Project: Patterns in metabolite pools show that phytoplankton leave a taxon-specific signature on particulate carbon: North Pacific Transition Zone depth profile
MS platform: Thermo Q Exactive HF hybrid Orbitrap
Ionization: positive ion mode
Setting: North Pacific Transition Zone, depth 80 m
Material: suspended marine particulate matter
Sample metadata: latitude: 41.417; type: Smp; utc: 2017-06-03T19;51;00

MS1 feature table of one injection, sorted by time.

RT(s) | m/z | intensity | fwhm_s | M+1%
462 | 154.086 | 3.6e4 | 5 | -
462 | 128.107 | 3.5e4 | 14 | -
462 | 400.973 | 3.2e4 | 15 | -
463 | 198.076 | 1.5e5 | 15 | -
463 | 123.055 | 5.6e4 | 55 | -
463 | 249.185 | 4.1e4 | 6 | -
463 | 100.025 | 3.1e4 | 6 | -
464 | 91.095 | 5.1e4 | 112 | -
464 | 100.051 | 4.1e4 | 55 | -
465 | 126.086 | 3.5e4 | 18 | -
466 | 188.071 | 1.6e5 | 16 | -
466 | 193.020 | 7.9e4 | 13 | -
466 | 146.081 | 4.1e4 | 29 | -
466 | 195.124 | 3.6e4 | 6 | -
466 | 169.072 | 3.5e4 | 12 | -
466 | 336.326 | 3.2e4 | 13 | -
467 | 205.097 | 2.0e5 | 17 | -
467 | 138.136 | 1.5e5 | 15 | -
467 | 173.092 | 5.1e4 | 18 | -
467 | 92.131 | 4.7e4 | 11 | -
467 | 222.134 | 4.7e4 | 13 | -
467 | 150.066 | 4.6e4 | 104 | -
467 | 145.076 | 4.5e4 | 123 | -
468 | 74.061 | 1.8e5 | 139 | -
468 | 208.116 | 1.2e5 | 16 | -
468 | 105.074 | 8.3e4 | 115 | -
468 | 578.274 | 6.7e4 | 47 | -
468 | 137.130 | 3.8e4 | 12 | -
468 | 184.108 | 3.5e4 | 29 | -
468 | 193.144 | 3.2e4 | 15 | -
469 | 94.546 | 1.5e5 | 25 | -
469 | 191.089 | 8.8e4 | 11 | -
469 | 102.075 | 3.7e4 | 51 | -
470 | 115.087 | 4.8e4 | 21 | -
470 | 125.045 | 4.0e4 | 40 | -
470 | 142.054 | 3.6e4 | 26 | -
471 | 93.138 | 1.3e5 | 16 | -
471 | 200.128 | 3.7e4 | 25 | -
471 | 396.037 | 3.4e4 | 13 | -
471 | 150.091 | 3.3e4 | 19 | -
471 | 138.089 | 3.9e4 | 24 | -
471 | 112.062 | 3.5e4 | 9 | -
473 | 152.071 | 1.7e5 | 16 | -
473 | 107.049 | 3.7e4 | 8 | -
473 | 93.045 | 3.4e4 | 10 | -
473 | 394.189 | 3.2e4 | 7 | -
474 | 143.067 | 8.1e4 | 47 | -
474 | 182.032 | 7.2e4 | 63 | -
474 | 291.069 | 4.8e4 | 36 | -
474 | 171.084 | 4.6e4 | 34 | -
474 | 222.149 | 4.2e4 | 59 | -
474 | 339.608 | 3.9e4 | 12 | -
474 | 226.180 | 3.9e4 | 16 | -
474 | 169.108 | 3.5e4 | 20 | -
474 | 197.129 | 3.5e4 | 9 | -
474 | 187.999 | 3.2e4 | 7 | -
475 | 219.124 | 4.6e4 | 23 | -
475 | 133.076 | 4.0e4 | 28 | -
475 | 218.139 | 3.5e4 | 9 | -
475 | 326.926 | 3.4e4 | 7 | -
476 | 137.046 | 1.4e5 | 23 | -
476 | 169.097 | 7.4e4 | 53 | -
476 | 196.144 | 4.1e4 | 21 | -
476 | 179.118 | 3.4e4 | 17 | -
476 | 168.044 | 3.1e4 | 17 | -
477 | 94.066 | 2.0e5 | 23 | -
477 | 165.062 | 1.6e5 | 84 | -
477 | 274.057 | 1.2e5 | 40 | -
477 | 164.082 | 8.5e4 | 6 | -
477 | 434.669 | 5.9e4 | 28 | 44
477 | 189.087 | 5.4e4 | 9 | -
477 | 333.081 | 4.9e4 | 33 | -
477 | 269.088 | 4.8e4 | 19 | -
477 | 140.062 | 4.5e4 | 14 | -
477 | 163.033 | 4.3e4 | 27 | -
477 | 130.050 | 4.1e4 | 9 | -
477 | 136.076 | 3.8e4 | 30 | -
477 | 243.134 | 3.5e4 | 10 | -
477 | 189.062 | 3.3e4 | 11 | -
478 | 139.052 | 6.3e4 | 12 | -
478 | 277.199 | 5.0e4 | 117 | -
478 | 183.073 | 5.0e4 | 31 | -
478 | 196.108 | 4.5e4 | 29 | -
478 | 329.622 | 4.4e4 | 8 | -
478 | 182.129 | 4.3e4 | 24 | -
478 | 137.107 | 4.3e4 | 99 | -
478 | 93.058 | 4.2e4 | 10 | -
478 | 104.107 | 4.0e4 | 8 | -
478 | 241.004 | 3.2e4 | 39 | -
479 | 199.042 | 6.5e4 | 28 | -
479 | 175.098 | 5.8e4 | 101 | -
479 | 154.086 | 4.1e4 | 20 | -
480 | 158.081 | 2.3e5 | 14 | -
480 | 117.102 | 3.9e4 | 68 | -
480 | 177.077 | 3.7e4 | 28 | -
480 | 110.080 | 3.3e4 | 22 | -
481 | 181.031 | 1.9e5 | 40 | -
481 | 445.152 | 1.1e5 | 25 | -
481 | 122.006 | 7.2e4 | 59 | -
481 | 132.965 | 6.8e4 | 40 | -
